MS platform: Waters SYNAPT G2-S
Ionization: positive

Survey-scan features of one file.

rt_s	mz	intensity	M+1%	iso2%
79	288.202	1.8e3	-	-
79	228.086	1.6e3	-	-
79	354.080	1.5e3	-	-
79	289.089	1.5e3	-	-
79	618.259	1.2e3	-	-
79	134.060	1.2e3	-	-
79	114.055	1.0e3	-	-
79	310.140	8.1e2	-	-
79	373.159	5.7e2	-	-
79	315.167	5.0e2	-	-
80	162.055	6.0e3	-	-
80	198.076	5.1e3	-	-
80	272.124	5.1e3	-	-
80	485.236	3.8e3	-	-
80	160.077	3.4e3	-	-
80	393.138	3.2e3	-	-
80	244.128	3.1e3	-	-
80	233.113	3.0e3	-	-
80	187.108	3.0e3	-	-
80	425.203	1.8e3	-	-
80	241.082	1.7e3	-	-
80	399.126	1.5e3	-	-
80	361.171	8.4e2	-	-
80	300.144	7.0e2	-	-
80	200.128	7.0e2	-	-
80	264.087	6.6e2	-	-
80	234.077	5.4e2	-	-
81	296.160	4.7e3	-	-
81	220.063	3.2e3	-	-
81	145.050	2.6e3	-	-
81	419.214	2.0e3	-	-
81	325.139	1.0e3	-	-
81	225.086	9.7e2	-	-
81	141.066	9.4e2	-	-
81	270.145	7.4e2	-	-
83	195.113	5.7e3	-	-
83	584.267	5.5e3	-	-
83	211.108	5.3e3	-	-
83	167.081	4.8e3	-	-
83	175.108	4.4e3	-	-
83	251.103	4.1e3	-	-
83	185.092	3.5e3	-	-
83	130.087	2.9e3	-	-
83	241.118	2.6e3	-	-
83	167.070	2.3e3	-	-
83	191.082	2.2e3	-	-
83	135.030	1.7e3	-	-
83	109.029	1.6e3	-	-
83	171.113	1.6e3	-	-
83	165.066	1.2e3	-	-
83	224.091	1.1e3	-	-
83	231.081	1.1e3	-	-
83	521.246	9.4e2	-	-
83	175.087	9.0e2	-	-
83	417.187	8.3e2	-	-
83	278.105	6.5e2	-	-
84	243.043	5.2e3	-	-
84	307.059	4.7e3	-	-
84	170.081	4.1e3	-	-
84	289.176	3.8e3	-	-
84	174.092	3.8e3	-	-
84	194.081	3.6e3	-	-
84	310.176	3.3e3	-	-
84	144.048	2.7e3	-	-
84	183.113	2.7e3	-	-
84	198.113	2.6e3	-	-
84	382.112	2.6e3	-	-
84	216.087	2.5e3	-	-
84	271.038	2.4e3	-	-
84	148.076	1.9e3	-	-
84	206.082	1.8e3	-	-
84	192.066	1.8e3	-	-
84	108.045	1.7e3	-	-
84	259.129	1.7e3	-	-
84	125.071	1.7e3	-	-
84	271.075	1.7e3	-	-
84	261.055	1.6e3	-	-
84	166.049	1.2e3	-	-
84	240.124	1.2e3	-	-
84	177.067	1.1e3	-	-
84	240.134	8.6e2	-	-
85	598.282	6.1e3	-	-
85	230.102	5.7e3	-	-
85	272.113	4.2e3	-	-
85	182.118	2.9e3	-	-
85	336.121	2.3e3	-	-
85	190.052	2.2e3	-	-
85	284.160	2.0e3	-	-
85	182.045	2.0e3	-	-
85	228.135	2.0e3	-	-
85	236.067	1.9e3	-	-
85	200.092	1.8e3	-	-
85	270.097	1.1e3	-	-
85	174.058	1.0e3	-	-
86	212.091	5.9e3	-	-
86	213.087	5.3e3	-	-
86	150.058	5.1e3	-	-
86	553.261	4.4e3	-	-
86	247.108	3.7e3	-	-
86	162.022	3.6e3	-	-
